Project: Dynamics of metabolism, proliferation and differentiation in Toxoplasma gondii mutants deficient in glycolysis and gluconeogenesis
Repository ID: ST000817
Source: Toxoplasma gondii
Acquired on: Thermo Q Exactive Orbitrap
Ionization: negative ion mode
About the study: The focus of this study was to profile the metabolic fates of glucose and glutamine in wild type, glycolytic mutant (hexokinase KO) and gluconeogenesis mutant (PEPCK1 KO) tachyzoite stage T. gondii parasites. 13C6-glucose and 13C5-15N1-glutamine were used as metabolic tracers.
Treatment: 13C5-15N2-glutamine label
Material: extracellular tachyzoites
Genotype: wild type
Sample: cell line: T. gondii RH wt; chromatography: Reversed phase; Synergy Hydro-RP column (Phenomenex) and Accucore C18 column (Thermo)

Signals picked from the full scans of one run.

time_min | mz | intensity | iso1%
17.91 | 520.282 | 1.0e5 | -
17.91 | 518.335 | 1.0e5 | -
17.91 | 328.981 | 3.8e4 | -
17.91 | 494.296 | 6.7e4 | -
17.91 | 187.060 | 4.4e4 | -
17.91 | 139.075 | 3.6e4 | -
17.91 | 313.275 | 3.5e4 | -
17.92 | 156.920 | 3.5e4 | -
17.92 | 129.018 | 7.7e4 | -
17.92 | 381.247 | 6.2e4 | -
17.93 | 125.928 | 4.6e4 | -
17.94 | 521.275 | 9.4e4 | -
17.94 | 173.895 | 9.2e4 | -
17.94 | 321.244 | 7.8e4 | -
17.94 | 257.212 | 6.2e4 | -
17.94 | 464.269 | 5.6e4 | -
17.94 | 168.988 | 4.9e4 | -
17.94 | 519.335 | 4.3e4 | -
17.94 | 135.044 | 3.9e4 | -
17.94 | 966.003 | 3.9e4 | -
17.94 | 144.066 | 3.9e4 | -
17.95 | 670.583 | 3.7e4 | -
17.95 | 281.249 | 1.0e5 | -
17.95 | 428.242 | 8.0e4 | 42
17.95 | 280.983 | 3.6e4 | -
17.95 | 313.239 | 3.5e4 | -
17.96 | 298.131 | 1.1e5 | -
17.96 | 129.018 | 8.6e4 | -
17.96 | 398.234 | 4.6e4 | -
17.96 | 150.888 | 4.4e4 | -
17.96 | 504.336 | 3.8e4 | -
17.97 | 455.295 | 6.2e4 | -
17.98 | 420.289 | 9.3e4 | -
17.98 | 776.961 | 3.8e4 | -
17.98 | 210.936 | 3.8e4 | -
17.98 | 267.914 | 3.4e4 | -
17.98 | 139.039 | 4.2e4 | -
17.98 | 184.915 | 4.2e4 | -
17.99 | 472.232 | 2.5e5 | -
17.99 | 255.233 | 5.3e4 | -
17.99 | 568.281 | 4.3e4 | -
17.99 | 341.270 | 3.9e4 | -
18.00 | 381.174 | 9.7e4 | -
18.00 | 430.318 | 1.6e5 | -
18.00 | 119.035 | 4.0e4 | -
18.01 | 105.959 | 2.5e5 | -
18.01 | 150.888 | 3.5e4 | -
18.01 | 638.531 | 6.7e4 | 43
18.01 | 426.172 | 6.0e4 | -
18.01 | 469.329 | 4.6e4 | -
18.02 | 473.283 | 1.6e5 | -
18.02 | 664.565 | 5.7e4 | -
18.02 | 479.287 | 4.4e4 | -
18.02 | 347.927 | 3.8e4 | -
18.02 | 431.321 | 4.8e4 | -
18.02 | 465.334 | 4.3e4 | -
18.02 | 181.881 | 3.8e4 | -
18.04 | 132.922 | 1.9e5 | -
18.04 | 530.303 | 9.6e4 | -
18.04 | 129.018 | 7.3e4 | -
18.04 | 381.280 | 3.4e4 | -
18.04 | 353.216 | 5.1e4 | -
18.04 | 286.862 | 5.1e4 | -
18.04 | 252.852 | 5.0e4 | -
18.04 | 335.902 | 4.9e4 | -
18.04 | 108.006 | 4.6e4 | -
18.04 | 215.092 | 3.7e4 | -
18.05 | 502.340 | 2.0e5 | 36
18.05 | 321.211 | 9.6e4 | -
18.05 | 139.006 | 1.3e5 | -
18.06 | 168.989 | 3.4e4 | -
18.06 | 215.009 | 5.1e4 | -
18.06 | 651.570 | 4.0e4 | -
18.06 | 731.632 | 3.9e4 | -
18.07 | 250.854 | 9.3e4 | -
18.07 | 277.943 | 7.8e4 | -
18.07 | 351.158 | 3.9e4 | -
18.07 | 326.983 | 4.5e4 | -
18.08 | 625.553 | 1.4e5 | -
18.08 | 450.300 | 7.8e4 | -
18.08 | 653.584 | 5.3e4 | -
18.08 | 141.018 | 5.2e4 | -
18.08 | 141.091 | 4.8e4 | -
18.08 | 521.334 | 4.2e4 | -
18.08 | 462.958 | 3.7e4 | -
18.08 | 702.562 | 3.4e4 | -
18.08 | 132.922 | 1.2e5 | -
18.08 | 179.883 | 5.3e4 | -
18.08 | 865.575 | 4.1e4 | -
18.08 | 775.550 | 1.6e5 | -
18.08 | 219.984 | 8.4e4 | -
18.08 | 911.567 | 7.4e4 | -
18.08 | 913.582 | 5.9e4 | -
18.08 | 186.085 | 4.8e4 | -
18.08 | 172.940 | 3.4e4 | -
18.09 | 541.335 | 3.3e5 | -
18.09 | 437.287 | 7.0e4 | -
18.09 | 102.956 | 1.9e5 | -
18.09 | 454.166 | 1.3e5 | -
18.09 | 473.235 | 9.1e4 | -
18.09 | 215.129 | 3.5e4 | -
18.10 | 121.912 | 1.6e5 | -
18.10 | 413.918 | 1.1e5 | -
18.10 | 345.930 | 1.1e5 | -
18.10 | 337.899 | 3.8e4 | -
18.10 | 114.989 | 3.5e4 | -
18.10 | 701.513 | 3.5e4 | -
18.10 | 113.988 | 7.8e4 | -
18.10 | 474.286 | 5.6e4 | -
18.10 | 591.465 | 4.5e4 | -
18.10 | 239.060 | 3.8e4 | -
18.10 | 317.951 | 3.7e4 | -
18.11 | 699.498 | 6.2e4 | -
18.11 | 403.889 | 4.6e4 | -
18.11 | 722.508 | 4.3e4 | -
18.11 | 857.520 | 3.8e4 | -
18.12 | 509.289 | 2.2e5 | -
18.12 | 773.535 | 1.7e5 | -
18.12 | 151.996 | 1.7e5 | -
18.12 | 287.972 | 1.6e5 | -
18.12 | 157.011 | 6.4e4 | -
18.12 | 673.482 | 5.2e4 | -
18.12 | 734.507 | 4.3e4 | -
18.12 | 735.518 | 3.8e4 | -
18.12 | 888.569 | 2.1e5 | -
18.12 | 285.244 | 4.2e4 | -
18.12 | 721.506 | 9.3e4 | -
18.12 | 695.467 | 3.5e4 | -
18.13 | 608.319 | 1.6e5 | -
18.13 | 776.553 | 8.4e4 | -
18.13 | 626.557 | 6.9e4 | -
18.13 | 929.540 | 4.9e4 | -
18.13 | 671.467 | 4.3e4 | -
18.13 | 504.272 | 4.2e4 | -
18.13 | 384.936 | 3.0e5 | 10
18.13 | 306.919 | 2.7e5 | -
18.13 | 238.932 | 2.1e5 | -
18.13 | 374.907 | 2.0e5 | -
18.13 | 355.959 | 1.7e5 | -
18.13 | 748.523 | 1.4e5 | -
18.13 | 830.593 | 1.3e5 | -
18.13 | 423.947 | 1.3e5 | -
18.13 | 491.934 | 1.1e5 | -
18.13 | 123.910 | 8.9e4 | -
18.13 | 733.504 | 8.4e4 | -
18.13 | 667.309 | 7.9e4 | 38
18.13 | 568.841 | 7.1e4 | -
18.13 | 559.922 | 7.1e4 | -
18.13 | 510.293 | 6.8e4 | -
18.13 | 478.295 | 5.8e4 | -
18.13 | 532.301 | 5.7e4 | -
18.13 | 230.900 | 4.4e4 | -
18.13 | 165.902 | 3.8e4 | -
18.13 | 607.852 | 3.8e4 | -
18.13 | 626.340 | 3.7e4 | -
18.13 | 617.523 | 3.5e4 | -
18.14 | 510.882 | 1.3e5 | -
18.14 | 240.929 | 6.6e4 | -
18.14 | 228.903 | 6.6e4 | -
18.14 | 751.540 | 6.0e4 | -
18.14 | 435.252 | 6.0e4 | -
18.14 | 838.546 | 5.5e4 | -
18.14 | 366.875 | 5.5e4 | -
18.14 | 789.550 | 5.2e4 | -
18.14 | 723.499 | 5.1e4 | -
18.14 | 512.880 | 4.7e4 | -
18.14 | 529.270 | 4.5e4 | -
18.14 | 288.953 | 3.7e4 | -
18.14 | 211.134 | 3.6e4 | -
18.14 | 432.865 | 7.9e4 | -
18.14 | 129.018 | 6.0e4 | -
18.14 | 409.237 | 3.7e4 | -
18.15 | 308.916 | 8.8e4 | -
18.15 | 676.307 | 4.6e4 | -
18.15 | 966.003 | 3.5e4 | -
18.15 | 889.574 | 8.1e4 | -
18.15 | 903.523 | 6.9e4 | -
18.15 | 656.887 | 5.7e4 | -
18.15 | 763.542 | 5.3e4 | -
18.15 | 288.859 | 4.3e4 | -
18.15 | 729.624 | 3.6e4 | -
18.16 | 862.555 | 2.2e5 | -
18.16 | 750.538 | 1.8e5 | -
18.16 | 296.890 | 1.2e5 | -
18.16 | 170.943 | 9.8e4 | -
18.16 | 500.853 | 8.2e4 | -
18.16 | 787.552 | 7.7e4 | -
18.16 | 483.274 | 4.6e4 | -
18.16 | 912.571 | 4.6e4 | -
18.16 | 502.851 | 4.3e4 | -
18.16 | 394.970 | 4.1e4 | -
18.16 | 104.953 | 8.4e4 | -
18.16 | 129.018 | 7.6e4 | -
18.16 | 220.965 | 6.2e4 | -
18.16 | 879.596 | 4.7e4 | -
18.16 | 455.169 | 3.5e4 | -
18.17 | 481.906 | 9.1e4 | -
18.17 | 714.845 | 4.2e4 | -
18.17 | 580.868 | 3.9e4 | -
18.17 | 724.874 | 3.7e4 | -
18.17 | 809.519 | 3.7e4 | -
18.17 | 452.923 | 2.5e5 | -
18.17 | 442.894 | 1.6e5 | -
18.17 | 588.899 | 1.2e5 | -
18.17 | 627.910 | 5.7e4 | -
18.17 | 617.881 | 5.4e4 | -
18.17 | 471.876 | 4.8e4 | -
18.17 | 636.829 | 4.8e4 | -
18.17 | 810.528 | 4.5e4 | -
18.18 | 520.911 | 1.8e5 | -
18.18 | 437.268 | 1.3e5 | -
18.18 | 570.838 | 4.6e4 | -
18.18 | 863.565 | 1.9e5 | 52
18.18 | 774.538 | 8.7e4 | -
18.19 | 747.520 | 3.0e5 | -
18.19 | 522.285 | 1.5e5 | 31
18.19 | 762.538 | 1.5e5 | -
18.19 | 850.561 | 1.5e5 | 61
18.19 | 953.539 | 1.1e5 | 52
18.19 | 542.337 | 6.5e4 | -
18.19 | 859.690 | 5.8e4 | -
18.19 | 444.892 | 5.3e4 | -
18.19 | 558.812 | 4.4e4 | -
18.19 | 704.817 | 4.0e4 | -
18.19 | 249.964 | 3.5e4 | -
18.19 | 524.301 | 1.5e5 | -
18.19 | 837.542 | 1.4e5 | -
18.19 | 831.661 | 8.5e4 | -
18.19 | 832.608 | 7.7e4 | 49
18.19 | 828.576 | 3.5e4 | -
18.20 | 456.237 | 1.9e5 | -
18.20 | 298.888 | 8.5e4 | -
18.20 | 549.894 | 7.4e4 | -
18.20 | 854.592 | 6.4e4 | -
18.20 | 558.315 | 5.9e4 | -
18.20 | 814.562 | 5.6e4 | 48
18.20 | 172.957 | 4.2e4 | -
18.20 | 770.310 | 3.6e4 | -
18.20 | 817.522 | 3.6e4 | -
18.20 | 634.335 | 2.7e5 | -
18.20 | 600.325 | 2.5e5 | -
18.20 | 802.562 | 1.7e5 | 42
18.20 | 578.870 | 1.4e5 | -
18.20 | 625.337 | 9.0e4 | -
18.20 | 702.323 | 8.3e4 | -
18.20 | 845.677 | 6.4e4 | -
18.20 | 646.858 | 6.2e4 | -
18.20 | 826.562 | 4.6e4 | -
18.20 | 904.527 | 4.4e4 | -
18.20 | 490.825 | 3.5e4 | -
18.21 | 788.547 | 1.3e5 | -
18.21 | 804.577 | 1.1e5 | -
18.21 | 457.240 | 7.6e4 | -
18.21 | 878.593 | 7.2e4 | -
18.21 | 852.575 | 6.0e4 | -
18.21 | 287.039 | 4.5e4 | -
18.21 | 860.694 | 3.6e4 | -
18.21 | 539.865 | 4.4e4 | -
18.21 | 374.328 | 3.9e4 | -
18.22 | 832.664 | 4.8e4 | -
18.22 | 605.359 | 4.2e4 | -
18.22 | 560.300 | 3.6e4 | -
18.23 | 635.338 | 9.1e4 | -
18.23 | 609.322 | 5.0e4 | -
18.23 | 662.368 | 3.7e4 | -
18.23 | 525.305 | 3.5e4 | -
18.23 | 846.680 | 3.5e4 | -
18.24 | 621.336 | 5.7e4 | -
18.24 | 129.975 | 5.1e4 | -
18.24 | 831.598 | 6.7e4 | -
18.24 | 624.306 | 6.1e4 | -
18.24 | 376.904 | 5.9e4 | -
18.24 | 725.315 | 4.3e4 | -
18.24 | 229.916 | 3.5e4 | -
18.24 | 857.676 | 1.5e5 | 52
18.24 | 786.530 | 7.7e4 | -
18.25 | 805.580 | 5.2e4 | -
18.25 | 434.863 | 5.2e4 | -
18.25 | 556.319 | 1.8e5 | 30
18.25 | 364.878 | 8.0e4 | -
18.25 | 465.319 | 6.0e4 | -
18.25 | 601.329 | 5.9e4 | -
18.26 | 597.306 | 5.7e4 | -
18.27 | 394.891 | 4.0e4 | -
18.28 | 536.300 | 4.8e4 | -
18.28 | 446.209 | 3.7e4 | -
18.29 | 594.379 | 5.5e4 | -
18.29 | 569.367 | 1.4e5 | -
18.30 | 636.351 | 4.6e4 | -
18.31 | 521.215 | 3.4e4 | -
18.32 | 386.863 | 3.9e4 | -
18.32 | 570.369 | 3.6e4 | -
18.32 | 498.180 | 1.2e5 | -
18.32 | 129.018 | 6.7e4 | -
18.32 | 510.206 | 3.4e4 | -
18.32 | 326.904 | 3.4e4 | -
18.32 | 508.209 | 7.9e4 | -
18.32 | 168.986 | 4.1e4 | -
18.34 | 119.946 | 3.9e4 | -
18.35 | 237.091 | 1.5e5 | -
18.35 | 396.891 | 4.9e4 | -
18.36 | 480.310 | 7.9e4 | -
18.36 | 299.919 | 7.5e4 | -
18.36 | 226.966 | 4.2e4 | -
18.37 | 328.904 | 6.7e4 | -
18.37 | 558.335 | 3.6e4 | -
18.37 | 499.183 | 4.2e4 | -
18.38 | 257.919 | 4.9e4 | -
18.39 | 148.949 | 3.5e4 | -
18.39 | 262.912 | 3.4e4 | -
18.41 | 160.975 | 4.8e4 | -
18.41 | 130.983 | 4.6e4 | -
18.42 | 146.922 | 1.2e5 | -
18.42 | 124.893 | 7.0e4 | -
18.42 | 171.870 | 6.4e4 | -
18.42 | 518.179 | 3.8e4 | -
18.42 | 158.978 | 2.8e5 | 15
18.42 | 182.899 | 5.0e4 | -
18.43 | 189.931 | 3.3e5 | -
18.43 | 194.924 | 1.4e5 | -
18.43 | 169.873 | 9.9e4 | -
18.43 | 135.912 | 3.8e4 | -
18.43 | 163.896 | 3.8e4 | -
18.43 | 179.902 | 7.0e4 | -
18.43 | 166.891 | 3.6e4 | -
18.44 | 192.928 | 3.6e5 | -
18.44 | 159.844 | 1.6e5 | -
18.44 | 463.285 | 1.2e5 | -
18.44 | 171.830 | 8.0e4 | -
18.44 | 232.931 | 6.6e4 | -
18.44 | 169.833 | 2.0e5 | -
18.44 | 260.916 | 7.8e4 | -
18.44 | 164.894 | 5.9e4 | -
18.45 | 167.836 | 1.6e5 | -
18.45 | 548.163 | 9.2e4 | -
18.45 | 145.941 | 2.5e5 | -
18.45 | 162.841 | 8.9e4 | -
18.45 | 125.883 | 6.3e4 | -
18.45 | 165.836 | 3.7e4 | -
18.45 | 341.115 | 8.9e4 | -
18.45 | 215.009 | 6.5e4 | -
18.45 | 469.139 | 6.4e4 | 29
18.45 | 220.807 | 5.2e4 | -
18.45 | 300.902 | 4.3e4 | -
18.45 | 513.267 | 4.2e4 | -
18.45 | 458.863 | 3.6e4 | -
18.46 | 161.841 | 1.8e5 | -
18.46 | 164.838 | 8.8e4 | -
18.46 | 378.919 | 4.8e4 | -
18.46 | 127.880 | 4.6e4 | -
18.47 | 221.903 | 4.7e4 | -
18.47 | 173.925 | 4.4e4 | -
18.47 | 464.289 | 3.6e4 | -
18.47 | 390.874 | 5.4e4 | -
18.47 | 558.191 | 3.6e4 | -
18.48 | 319.890 | 6.7e4 | -
18.48 | 232.915 | 6.5e4 | -
18.48 | 148.918 | 5.9e4 | -
18.48 | 136.871 | 5.2e4 | -
18.48 | 310.931 | 8.4e4 | -
18.49 | 216.810 | 4.3e4 | -
18.49 | 242.943 | 2.9e5 | -
18.49 | 218.811 | 5.7e4 | -
18.49 | 281.955 | 3.7e4 | -
18.50 | 134.874 | 4.0e4 | -
18.50 | 549.165 | 3.4e4 | -
18.50 | 215.811 | 3.4e4 | -
18.50 | 187.941 | 2.0e5 | -
18.50 | 213.967 | 4.3e4 | -
18.51 | 539.267 | 1.7e5 | 32
18.51 | 193.839 | 1.1e5 | -
18.51 | 312.858 | 5.0e4 | -
18.51 | 166.923 | 1.9e5 | -
18.51 | 191.842 | 8.7e4 | -
18.51 | 578.278 | 4.3e4 | -
18.52 | 322.887 | 1.3e5 | -
18.52 | 154.898 | 6.4e4 | -
18.52 | 148.938 | 4.2e4 | -
18.52 | 304.914 | 3.0e5 | -
18.52 | 324.883 | 5.9e4 | -
18.52 | 440.890 | 5.4e4 | -
18.52 | 156.895 | 4.7e4 | -
18.53 | 178.948 | 1.3e5 | -
18.53 | 294.885 | 7.2e4 | -
18.53 | 372.902 | 8.4e4 | -
18.53 | 229.937 | 3.7e4 | -
18.53 | 198.922 | 3.4e4 | -
18.53 | 362.876 | 1.2e5 | -
18.53 | 550.160 | 6.2e4 | -
18.53 | 528.295 | 5.7e4 | -
18.53 | 118.965 | 5.3e4 | -
18.53 | 176.951 | 4.9e4 | -
18.53 | 479.168 | 4.5e4 | -
18.54 | 176.825 | 7.4e4 | -
18.54 | 433.162 | 5.2e4 | -
18.54 | 175.882 | 4.2e4 | -
18.54 | 154.973 | 3.9e4 | -
18.54 | 176.959 | 7.9e4 | -
18.56 | 306.938 | 1.7e5 | -
18.56 | 136.931 | 6.6e4 | -
